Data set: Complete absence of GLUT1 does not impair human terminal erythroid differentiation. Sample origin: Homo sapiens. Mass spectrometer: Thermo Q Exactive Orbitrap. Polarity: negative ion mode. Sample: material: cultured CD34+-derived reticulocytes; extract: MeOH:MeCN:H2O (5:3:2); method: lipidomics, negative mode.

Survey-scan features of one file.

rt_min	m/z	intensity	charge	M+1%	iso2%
2.30	570.9786	3.1e4	-	-	-
2.30	790.4155	3.0e4	-	-	-
2.30	404.2572	2.6e4	-	-	-
2.30	220.1464	1.9e4	-	-	-
2.30	1176.1800	1.5e4	-	-	-
2.30	242.0052	1.3e4	-	-	-
2.31	458.3489	1.1e5	1	26	-
2.31	339.2904	1.1e5	1	31	-
2.31	666.3630	7.3e4	-	-	-
2.31	524.3355	4.7e4	-	-	-
2.31	763.4267	4.3e4	1	59	-
2.31	266.1034	3.7e4	-	-	-
2.31	414.3588	3.0e4	-	-	-
2.31	411.2388	2.9e4	-	-	-
2.31	258.9006	2.8e4	-	-	-
2.31	525.3415	2.6e4	-	-	-
2.31	648.3524	2.3e4	-	-	-
2.31	792.4298	1.7e4	-	-	-
2.31	255.2188	1.7e4	-	-	-
2.31	1159.1685	1.5e4	-	-	-
2.31	224.0315	1.5e4	-	-	-
2.32	629.3692	9.2e4	1	34	-
2.32	555.3321	7.5e4	-	-	-
2.32	743.3804	5.3e4	1	37	-
2.32	275.2378	4.5e4	-	-	-
2.32	237.1130	3.0e4	-	-	-
2.32	752.3988	2.9e4	-	-	-
2.32	294.1791	2.0e4	-	-	-
2.32	889.5642	1.7e4	-	-	-
2.32	185.9104	1.6e4	-	-	-
2.32	156.0656	1.5e4	-	-	-
2.32	172.1050	1.5e4	-	-	-
2.32	165.8364	1.5e4	-	-	-
2.32	257.1394	1.5e4	-	-	-
2.33	351.2212	5.1e4	-	-	-
2.33	734.3884	3.3e4	-	-	-
2.33	628.3620	2.8e4	-	-	-
2.33	576.3307	2.8e4	-	-	-
2.33	295.1551	2.0e4	-	-	-
2.33	277.1444	1.6e4	-	-	-
2.33	149.0597	1.3e4	-	-	-
2.34	664.4197	1.7e5	-	-	-
2.34	696.3737	8.9e4	1	28	-
2.34	221.1542	6.4e4	-	-	-
2.34	740.4359	6.1e4	-	-	-
2.34	708.4093	5.1e4	-	-	-
2.34	535.3044	4.4e4	1	37	-
2.34	537.3225	3.4e4	-	-	-
2.34	447.3118	3.1e4	-	-	-
2.34	682.3568	3.0e4	-	-	-
2.34	720.4461	2.5e4	-	-	-
2.34	712.3683	2.5e4	-	-	-
2.34	353.3062	2.4e4	-	-	-
2.34	435.2511	2.3e4	-	-	-
2.34	225.9262	1.9e4	-	-	-
2.34	210.1130	1.4e4	-	-	-
2.34	224.1289	1.4e4	-	-	-
2.35	747.4333	8.4e4	1	58	-
2.35	386.3277	4.7e4	-	-	-
2.35	726.3839	3.0e4	-	-	-
2.35	694.3524	2.6e4	-	-	-
2.35	526.3493	1.8e4	-	-	-
2.35	227.1075	1.5e4	-	-	-
2.35	457.3650	1.1e5	-	-	-
2.35	510.3311	2.2e4	-	-	-
2.36	250.1447	1.1e5	-	-	-
2.36	661.3466	4.8e4	-	-	-
2.36	523.3428	3.7e4	-	-	-
2.36	392.2572	3.5e4	-	-	-
2.36	724.4021	2.9e4	-	-	-
2.36	613.3379	2.9e4	-	-	-
2.36	722.3893	2.6e4	-	-	-
2.36	785.4096	2.3e4	-	-	-
2.36	1028.1585	1.6e4	-	-	-
2.37	710.3889	1.2e5	1	39	-
2.37	638.3682	1.1e5	-	-	-
2.37	678.3628	8.2e4	1	38	-
2.37	484.3641	7.7e4	-	-	-
2.37	530.3019	7.5e4	-	-	-
2.37	691.4068	7.3e4	1	53	-
2.37	729.4222	6.9e4	1	54	-
2.37	251.2015	6.9e4	-	-	-
2.37	444.4058	6.8e4	1	33	-
2.37	754.4023	6.5e4	-	-	-
2.37	353.2157	5.3e4	-	-	-
2.37	513.3066	3.5e4	-	-	-
2.37	626.3302	3.1e4	-	-	-
2.37	694.3937	2.6e4	-	-	-
2.37	641.4079	2.5e4	-	-	-
2.38	670.4028	1.3e5	-	-	-
2.38	301.1661	1.3e5	-	-	-
2.38	732.3962	1.1e5	-	-	-
2.38	736.4410	7.5e4	1	50	-
2.38	481.2989	4.4e4	-	-	-
2.38	357.3121	3.0e4	-	-	-
2.38	720.4074	2.8e4	-	-	-
2.38	327.2904	2.7e4	-	-	-
2.38	532.3016	2.6e4	-	-	-
2.38	968.1938	2.5e4	-	-	-
2.38	138.0185	2.0e4	-	-	-
2.38	134.0460	1.4e4	-	-	-
2.39	636.3880	1.4e5	-	-	-
2.39	803.4370	5.9e4	-	-	-
2.39	369.3008	4.1e4	-	-	-
2.39	168.0656	2.1e4	-	-	-
2.39	745.1385	1.6e4	-	-	-
2.40	475.3206	1.6e5	-	-	-
2.40	835.5009	1.4e5	1	47	-
2.40	479.2833	1.3e5	-	-	-
2.40	552.3324	1.1e5	-	-	-
2.40	502.2942	1.1e5	1	25	-
2.40	536.2994	1.1e5	-	-	-
2.40	697.3569	9.2e4	1	40	-
2.40	668.3778	6.5e4	-	-	-
2.40	546.2815	5.0e4	-	-	-
2.40	585.3645	4.0e4	-	-	-
2.40	738.4193	3.5e4	-	-	-
2.40	311.2593	3.3e4	-	-	-
2.40	704.3775	3.0e4	-	-	-
2.40	594.1230	2.4e4	-	-	-
2.40	221.0814	1.9e4	-	-	-
2.41	539.3380	1.4e5	-	-	-
2.41	837.5155	1.3e5	1	46	-
2.41	680.3780	1.1e5	1	35	-
2.41	712.4431	5.6e4	-	-	-
2.41	555.2865	4.9e4	-	-	-
2.41	706.3925	4.8e4	-	-	-
2.41	666.3986	4.1e4	-	-	-
2.41	639.3699	3.4e4	-	-	-
2.41	780.4673	3.0e4	-	-	-
2.41	755.4025	2.6e4	-	-	-
2.41	690.4343	2.4e4	-	-	-
2.42	656.3469	1.1e5	-	-	-
2.42	317.1789	1.0e5	-	-	-
2.42	358.2388	5.9e4	-	-	-
2.42	718.3939	4.2e4	1	65	-
2.42	596.3571	3.9e4	-	-	-
2.42	689.3897	3.3e4	-	-	-
2.42	185.9104	2.0e4	-	-	-
2.43	341.2697	1.4e5	-	-	-
2.43	609.3804	8.9e4	-	-	-
2.43	566.3465	8.2e4	-	-	-
2.43	806.4341	5.4e4	-	-	-
2.43	620.3573	3.2e4	-	-	-
2.43	286.1661	3.2e4	-	-	-
2.43	764.4718	2.7e4	-	-	-
2.43	466.3411	2.1e4	-	-	-
2.43	288.1818	1.9e4	-	-	-
2.43	150.0549	1.8e4	-	-	-
2.43	241.1443	1.7e4	-	-	-
2.44	467.2651	1.3e5	-	-	-
2.44	633.3204	1.2e5	-	-	-
2.44	726.4565	1.2e5	1	45	-
2.44	630.3779	1.0e5	1	39	-
2.44	696.4099	9.1e4	-	-	-
2.44	771.4430	9.1e4	1	48	-
2.44	766.4024	8.7e4	1	47	-
2.44	847.3946	8.3e4	1	55	-
2.44	723.3892	6.4e4	-	-	-
2.44	511.3046	6.1e4	-	-	-
2.44	325.2749	5.5e4	-	-	-
2.44	443.3015	4.7e4	-	-	-
2.44	433.3324	3.8e4	-	-	-
2.44	187.0968	3.2e4	-	-	-
2.44	658.3723	2.0e4	-	-	-
2.45	507.3114	1.3e5	-	-	-
2.45	648.3519	7.4e4	-	-	-
2.45	680.4143	7.0e4	-	-	-
2.45	725.3883	6.9e4	1	50	-
2.45	419.2803	6.8e4	-	-	-
2.45	703.4065	6.1e4	-	-	-
2.45	662.3669	6.0e4	-	-	-
2.45	564.3306	5.1e4	-	-	-
2.45	696.4447	3.9e4	-	-	-
2.45	482.3357	3.5e4	-	-	-
2.45	236.1048	3.3e4	-	-	-
2.45	220.1463	2.0e4	-	-	-
2.46	224.0272	1.7e5	-	-	-
2.46	524.3511	1.6e5	-	-	-
2.46	465.3370	9.3e4	-	-	-
2.46	241.0563	6.1e4	-	-	-
2.46	664.3477	5.2e4	-	-	-
2.46	185.0923	1.5e4	-	-	-
2.47	576.3307	1.3e5	-	-	-
2.47	225.0247	1.1e5	-	-	-
2.47	664.4196	9.9e4	1	31	-
2.47	441.1955	9.1e4	-	-	-
2.47	685.3958	7.2e4	1	49	-
2.47	624.3886	7.1e4	-	-	-
2.47	803.4950	6.3e4	-	-	-
2.47	240.0582	6.3e4	-	-	-
2.47	493.3532	4.8e4	-	-	-
2.47	466.3289	4.8e4	-	-	-
2.47	748.3912	3.9e4	-	-	-
2.47	710.4256	3.7e4	-	-	-
2.47	662.4034	3.0e4	-	-	-
2.47	464.3140	2.9e4	-	-	-
2.47	674.3678	2.6e4	-	-	-
2.47	764.4340	2.5e4	-	-	-
2.47	265.2172	2.4e4	-	-	-
